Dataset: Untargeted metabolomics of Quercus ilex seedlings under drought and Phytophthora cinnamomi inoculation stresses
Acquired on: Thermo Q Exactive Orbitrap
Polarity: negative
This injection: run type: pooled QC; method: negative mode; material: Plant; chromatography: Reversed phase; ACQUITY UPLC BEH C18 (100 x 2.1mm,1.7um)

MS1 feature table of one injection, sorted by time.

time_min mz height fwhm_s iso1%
4.37 501.1829 2.4e6 3 20
4.37 453.0674 1.8e6 3 20
4.37 785.0835 1.7e6 4 64
4.37 686.0651 1.1e6 3 -
4.38 384.1451 2.0e6 3 21
4.38 143.0348 8.7e5 7 -
4.38 243.0484 7.7e5 3 -
4.39 729.1456 4.9e6 3 41
4.39 325.0927 4.4e6 4 16
4.39 709.0786 2.8e6 4 69
4.39 401.0876 2.2e6 3 21
4.39 417.1404 1.9e6 3 18
4.39 395.1921 1.8e6 3 24
4.39 175.0611 1.7e6 3 11
4.39 861.0896 1.6e6 3 99
4.39 247.0247 1.1e6 3 16
4.39 307.0094 9.6e5 3 14
4.39 288.9990 7.7e5 3 -
4.39 576.0533 7.5e5 4 50
4.40 538.0556 1.3e6 3 55
4.40 677.2083 8.7e5 3 35
4.41 415.1245 4.8e6 3 21
4.41 429.1037 2.0e6 3 19
4.41 451.2185 1.3e6 5 -
4.42 113.9887 6.5e6 2 -
4.42 112.9816 1.9e6 6 -
4.42 355.1033 3.0e6 3 17
4.42 436.0881 9.6e5 3 16
4.42 142.9749 9.1e5 131 -
4.43 347.0770 4.7e6 3 22
4.43 508.1007 1.2e6 3 76
4.43 597.1066 7.7e5 4 68
4.43 593.1300 1.6e6 4 34
4.43 407.1557 9.8e5 3 19
4.44 78.9590 2.7e6 21 -
4.44 261.0879 8.6e5 6 -
4.44 113.9887 6.2e6 2 -
4.45 523.1665 3.3e6 2 25
4.45 369.0824 2.6e6 5 18
4.45 287.1499 1.7e6 3 13
4.45 259.0722 1.3e6 3 14
4.46 395.1920 2.2e6 3 19
4.46 503.1770 1.5e6 3 25
4.46 437.1087 1.4e6 3 27
4.46 587.0574 1.5e6 3 59
4.46 431.1193 7.7e5 4 -
4.47 469.0048 1.2e6 3 24
4.47 407.0982 3.4e6 3 19
4.47 357.1189 1.1e6 3 23
4.48 645.1224 4.4e6 3 34
4.48 623.1406 1.7e6 2 35
4.48 613.1117 1.5e6 3 33
4.48 199.0975 1.3e6 3 -
4.48 599.1154 8.6e5 3 38
4.49 691.1280 2.3e6 3 36
4.49 477.1378 2.2e6 3 19
4.49 341.1239 2.0e6 3 16
4.49 575.1191 1.8e6 3 -
4.49 491.1229 9.1e5 3 24
4.50 576.1268 4.2e6 3 65
4.50 493.1540 1.8e6 3 18
4.50 635.0889 1.0e6 5 -
4.50 300.1087 3.3e6 3 15
4.50 389.0877 9.5e5 8 -
4.50 525.2183 8.5e5 3 30
4.51 453.1614 7.6e5 3 23
4.51 459.1507 2.9e6 3 22
4.51 471.1506 2.4e6 3 23
4.51 436.0879 1.0e6 3 22
4.51 437.0725 7.7e5 3 19
4.52 319.0820 5.2e6 3 14
4.52 499.0649 1.1e6 2 26
4.52 403.1243 9.9e5 3 19
4.52 395.1193 7.6e5 3 17
4.52 337.0927 4.0e6 3 18
4.52 541.0257 3.9e6 3 57
4.52 241.1081 2.2e6 3 14
4.52 663.0624 9.5e5 3 61
4.53 113.9887 6.2e6 5 -
4.53 439.1220 1.9e6 2 20
4.53 466.0281 1.0e6 3 46
4.53 361.1050 9.2e5 2 -
4.53 541.1924 7.7e6 3 27
4.53 587.1979 2.2e6 3 32
4.53 541.2135 1.9e6 3 23
4.53 423.1060 1.7e6 3 20
4.53 571.2029 1.7e6 3 28
4.53 593.1301 1.1e6 3 33
4.53 639.1693 9.9e5 3 36
4.54 861.0890 2.5e6 3 86
4.54 429.1037 1.9e6 2 18
4.54 327.0518 9.8e5 3 -
4.54 784.0759 8.5e5 3 79
4.54 323.0325 2.6e6 3 18
4.54 229.0691 1.6e6 3 11
4.54 409.1502 1.4e6 3 19
4.54 407.1558 8.2e5 3 15
4.55 551.0389 4.2e6 3 52
4.55 391.1010 2.9e6 3 14
4.55 215.0350 1.8e6 3 13
4.55 217.0504 1.7e6 3 13
4.55 259.0586 1.5e6 3 -
4.55 407.1170 1.3e6 3 16
4.55 439.1607 1.1e6 4 25
4.55 327.0719 3.6e6 3 16
4.55 467.1193 2.2e6 3 26
4.55 361.1119 2.1e6 3 18
4.56 113.9887 5.7e6 1 -
4.56 617.0495 1.7e6 2 55
4.56 403.1607 1.4e6 3 14
4.57 531.1928 8.3e6 3 22
4.57 477.0673 4.5e6 4 24
4.57 583.1641 1.2e6 3 26
4.57 485.1876 1.1e6 2 22
4.57 387.1297 8.8e5 5 -
4.57 377.1239 8.7e5 2 24
4.57 599.1797 7.7e5 3 25
4.57 469.1713 1.1e6 3 30
4.58 151.0399 5.0e6 10 -
4.58 503.1771 1.7e6 3 22
4.58 435.1294 9.5e5 3 30
4.59 335.0771 5.5e6 3 19
4.59 387.0485 3.5e6 3 17
4.59 468.0439 3.0e6 3 41
4.59 357.0590 2.3e6 3 20
4.59 325.0482 1.1e6 3 17
4.59 453.1033 1.0e6 3 21
4.59 403.0645 3.6e6 3 19
4.59 287.0560 8.5e5 3 -
4.59 501.1769 7.7e5 6 -
4.60 587.1979 1.7e6 3 30
4.60 611.0675 1.4e6 3 48
4.60 353.1451 1.4e6 3 15
4.60 639.1692 7.9e5 3 30
4.60 512.0591 7.6e5 4 44
4.60 239.0560 7.6e5 3 -
4.60 541.1924 5.6e6 2 28
4.60 363.1660 5.0e6 2 18
4.60 447.1507 4.6e6 2 23
4.60 508.1006 1.0e6 3 58
4.60 411.1871 9.0e5 4 21
4.60 491.1229 8.5e5 2 19
4.60 1017.2096 7.9e5 3 54
4.61 429.1400 4.0e6 3 20
4.61 431.1194 1.5e6 3 22
4.61 499.1609 9.0e5 4 25
4.61 227.0924 8.0e5 3 -
4.61 159.0662 9.7e5 3 -
4.61 303.0871 9.1e5 3 17
4.62 449.2028 3.5e6 3 27
4.62 395.1920 2.0e6 2 19
4.63 861.0896 7.1e6 5 80
4.63 323.0325 1.4e6 3 19
4.63 511.2028 1.0e6 3 25
4.63 467.0829 1.6e6 3 20
4.63 341.1239 9.6e5 3 18
4.63 413.1662 8.5e5 3 18
4.63 860.0816 8.0e5 7 98
4.64 363.1196 1.2e6 3 20
4.64 425.0149 8.7e5 3 24
4.64 533.1872 3.8e6 3 26
4.64 361.1112 1.1e6 3 15
4.64 435.2234 1.0e6 2 19
4.65 325.0927 3.0e6 3 14
4.65 547.0858 1.6e6 3 26
4.65 391.1011 1.3e6 3 15
4.65 517.0958 1.3e6 3 29
4.65 351.1294 1.6e6 3 17
4.65 189.0768 1.4e6 3 11
4.65 465.1224 8.9e5 3 17
4.66 862.0927 3.1e6 5 14
4.66 865.1983 1.9e6 11 49
4.66 399.0355 1.6e6 3 23
4.66 862.5943 1.3e6 5 11
4.66 872.0803 8.2e5 5 79
4.66 361.0928 1.9e6 3 21
4.66 223.0610 1.8e6 3 15
4.66 471.1718 1.8e6 3 18
4.66 553.1537 1.3e6 3 27
4.66 181.0506 8.3e5 3 -
4.67 382.1141 7.2e6 3 18
4.67 481.1350 1.4e6 3 29
4.67 569.1696 1.3e6 3 24
4.67 323.0407 8.2e5 2 -
4.68 113.9887 6.8e6 7 -
4.68 463.1821 5.8e6 3 21
4.68 435.1294 5.1e6 3 25
4.68 379.1606 3.3e6 3 18
4.68 493.1538 2.8e6 3 25
4.68 477.1379 2.5e6 3 16
4.68 441.0824 1.8e6 3 21
4.68 415.1375 1.4e6 2 16
4.68 151.0399 7.1e6 8 -
4.68 371.0980 5.7e6 3 22
4.68 459.1507 8.6e5 3 -
4.69 503.1899 3.3e6 3 21
4.69 519.2055 2.8e6 3 20
4.69 107.0502 1.8e6 3 9
4.69 441.1894 1.1e6 3 27
4.69 475.1454 8.2e5 3 22
4.69 355.1032 7.6e5 3 21
4.69 373.1501 3.5e6 3 18
4.69 591.1870 2.0e6 3 36
4.69 879.2145 7.5e5 2 40
4.70 113.9887 6.2e6 2 -
4.70 527.0645 2.2e6 3 48
4.70 796.0750 1.7e6 3 71
4.70 431.1192 1.6e6 3 25
4.70 449.2028 1.2e6 3 -
4.71 285.1343 6.4e6 3 15
4.71 834.0726 1.5e6 3 78
4.71 421.1117 1.4e6 3 16
4.71 391.1221 1.3e6 3 19
4.71 543.1928 3.7e6 3 24
4.71 393.1765 2.9e6 3 20
4.71 387.1295 1.0e6 3 18
4.71 239.1288 8.9e5 2 -
4.72 199.0975 1.8e6 3 11
4.72 225.0767 1.7e6 3 10
4.72 233.1029 1.2e6 3 10
4.72 265.0752 8.0e5 3 -
4.73 627.2293 1.5e6 3 30
4.73 121.0293 7.5e5 3 -
4.73 305.1240 9.2e5 3 16
4.73 453.1765 8.6e5 3 25
4.74 261.1342 7.6e6 3 13
4.74 157.0505 3.1e6 3 7
4.74 395.1920 2.1e6 3 19
4.74 443.0805 7.9e5 3 -
4.75 523.1452 5.7e6 3 26
4.75 329.0876 2.9e6 3 17
4.75 409.0597 2.5e6 3 20
4.75 533.1872 1.3e6 4 29
4.76 401.1451 8.1e6 3 18
4.76 151.0399 4.9e6 94 -
4.76 936.0874 4.8e6 3 93
4.76 397.1349 3.8e6 3 18
4.77 517.1922 1.4e6 3 23
4.77 523.2031 1.0e6 3 24
4.77 78.9590 2.5e6 1 -
4.77 373.1501 1.7e6 3 17
4.77 398.0879 7.8e5 4 -
4.78 209.0818 6.6e6 3 13
4.78 443.1558 2.4e6 3 26
4.78 609.1460 1.1e6 3 30
4.78 221.0818 1.1e6 3 13
4.78 239.0924 7.7e5 3 -
4.78 307.0856 3.9e6 3 14
4.78 407.0982 2.9e6 3 22
4.78 100.9335 2.6e6 10 -
4.78 521.2030 8.8e5 2 24
4.79 447.1507 4.4e6 3 19
4.79 475.1821 9.3e5 3 27
4.79 369.0823 8.2e5 3 20
4.79 621.1976 8.1e5 3 35
4.79 627.2292 2.8e6 3 34
4.79 587.1979 1.7e6 3 29
4.79 521.1869 1.0e6 3 28
4.79 333.0614 7.7e5 3 19
4.80 541.1923 2.9e6 3 29
4.80 78.9590 2.8e6 3 -
4.80 417.1401 2.1e6 3 24
4.80 248.9603 2.0e6 6 -
4.80 207.9311 1.0e6 60 -
4.80 216.9283 1.0e6 18 -
4.80 433.1351 1.0e6 3 19
4.81 413.0700 1.6e6 2 20
4.81 407.1345 1.1e6 3 21
4.81 345.0825 7.7e5 3 -
4.81 465.1037 2.2e6 3 25
4.81 431.1192 1.6e6 3 19
4.81 135.0450 1.6e6 3 -
4.81 299.0770 1.3e6 3 18
4.81 377.1814 1.2e6 3 21
4.82 561.1399 2.2e6 3 36
4.82 525.1977 7.8e5 4 -
4.82 395.0956 2.2e6 3 20
4.83 425.0854 2.1e6 3 19
4.83 385.1138 1.9e6 4 18
4.84 948.0860 3.4e6 4 84
4.84 407.1094 3.0e6 3 18
4.84 986.0837 2.3e6 3 83
4.84 403.1607 1.6e6 3 20
4.84 263.0593 1.2e6 3 -
4.84 419.1557 8.3e5 3 18
4.85 515.1976 6.1e6 4 22
4.85 431.1920 4.3e6 3 23
4.85 397.1348 7.3e6 3 17
4.85 729.1456 2.2e6 3 48
4.85 189.0767 1.5e6 3 11
4.86 351.1293 1.6e6 3 14
4.86 521.2027 4.7e6 3 28
4.86 567.2094 1.7e6 3 29
4.86 543.1926 1.5e6 3 25
4.86 449.1066 8.5e5 3 -
4.86 509.1504 8.5e5 3 21
4.87 571.2030 2.2e6 3 28
4.87 172.0978 1.3e6 3 -
4.87 491.1770 1.2e6 3 25
4.87 583.2038 1.0e6 3 33
4.87 411.1870 9.3e5 3 20
4.88 343.1395 1.0e6 3 19
4.88 447.1507 9.3e5 3 25
4.88 409.1502 8.4e5 4 21
4.88 287.0560 3.4e6 3 15
4.88 523.2030 1.9e6 3 25
4.88 201.1131 1.8e6 3 12
4.89 78.9590 2.8e6 8 -
4.89 198.9363 1.3e6 100 -
4.89 365.1813 7.5e5 3 -
4.89 112.9819 2.0e6 9 -
4.90 391.1609 1.8e6 3 17
4.90 677.0596 1.7e6 3 64
4.90 545.2085 1.3e6 3 25
4.90 393.1765 3.1e6 3 21
4.90 659.1981 8.6e5 3 52
4.90 675.2082 7.6e5 3 43
4.91 427.1819 1.6e6 3 17
4.91 583.1823 1.4e6 3 32
4.92 595.0936 7.8e5 3 31
4.92 132.0746 7.0e6 3 4
4.92 199.0587 6.5e6 3 8
4.92 229.0480 2.0e6 3 6
4.92 251.0301 1.8e6 3 -
4.92 285.1326 1.0e6 3 -
4.93 587.1978 3.3e6 3 33
4.93 100.9335 2.8e6 4 -
4.93 405.1300 1.3e6 3 24
4.93 327.1083 1.3e6 3 15
4.93 639.1693 1.3e6 3 24
4.93 403.1607 1.1e6 3 -
4.94 609.1804 8.7e5 3 33
4.94 443.1555 5.4e6 3 21
4.94 539.1767 4.6e6 5 29
4.94 377.1814 3.5e6 3 18
4.94 363.1659 1.0e6 3 19
4.94 527.1980 9.8e5 3 38
4.94 467.2133 9.3e5 3 19
4.94 573.0672 9.1e5 3 35
4.94 433.2084 8.9e5 2 28
4.94 557.1481 8.3e5 3 32
4.94 609.1090 8.2e5 3 28
4.95 525.2184 1.4e6 3 24
4.95 360.1087 9.5e5 3 18
4.95 287.0672 7.0e6 3 15
4.95 375.1658 5.3e6 2 19
4.95 100.9335 2.8e6 1 -
4.95 351.1294 1.2e6 3 19
4.96 563.2342 1.8e6 3 29
4.96 525.1609 9.3e5 3 38
4.96 451.2184 2.9e6 3 23
4.96 571.2030 2.4e6 4 30
4.96 483.1152 7.8e5 3 26
4.97 543.0411 8.0e5 3 42
4.97 113.9887 7.0e6 3 -
4.98 493.1926 6.3e6 3 27
4.98 313.0564 2.5e6 3 13
4.98 199.0975 2.1e6 2 13
4.98 357.1187 1.5e6 3 15
4.98 271.1187 1.0e6 3 15
4.98 385.1861 9.7e5 3 24
4.98 307.0856 8.6e5 3 -
4.98 525.1975 7.6e5 3 -
4.98 197.0454 8.6e5 3 -
4.98 467.1196 7.5e5 4 23
4.99 531.0386 1.5e6 3 27
4.99 437.1085 9.3e5 3 24
4.99 441.0824 6.7e6 3 21
4.99 927.1109 2.1e6 3 51
4.99 407.1095 1.8e6 3 25
5.00 261.1341 7.9e6 3 14
5.00 517.2649 6.5e6 3 27
5.00 391.1033 6.1e6 3 22
5.00 551.1508 2.0e6 5 26
5.00 269.1005 1.7e6 3 12
5.00 497.1697 1.6e6 4 25
5.00 629.0782 9.8e5 3 29
5.00 299.0899 8.1e5 3 -
5.00 587.3070 3.3e6 2 36
5.00 448.1821 2.7e6 5 23
5.00 503.1225 2.3e6 5 33
5.00 817.3860 2.2e6 2 43
5.00 112.9817 2.2e6 10 -
5.00 305.1240 1.7e6 3 19
5.00 517.1378 1.5e6 5 34
5.00 485.1875 1.5e6 3 23
5.00 505.0965 1.5e6 3 26
5.00 530.1084 9.2e5 3 37
5.01 215.0924 1.5e6 3 13
5.01 471.1715 1.1e6 2 19
5.01 181.0505 9.5e5 4 -
5.01 281.1392 3.1e6 3 18
5.02 289.1656 1.7e6 3 13
5.02 573.0668 1.1e6 3 34
5.02 537.1731 8.6e5 3 33
5.02 447.1504 7.5e5 5 34
5.02 481.1714 2.9e6 3 28
5.02 78.9590 2.8e6 4 -
5.02 443.1557 1.7e6 3 -
5.03 451.1244 6.5e6 3 25
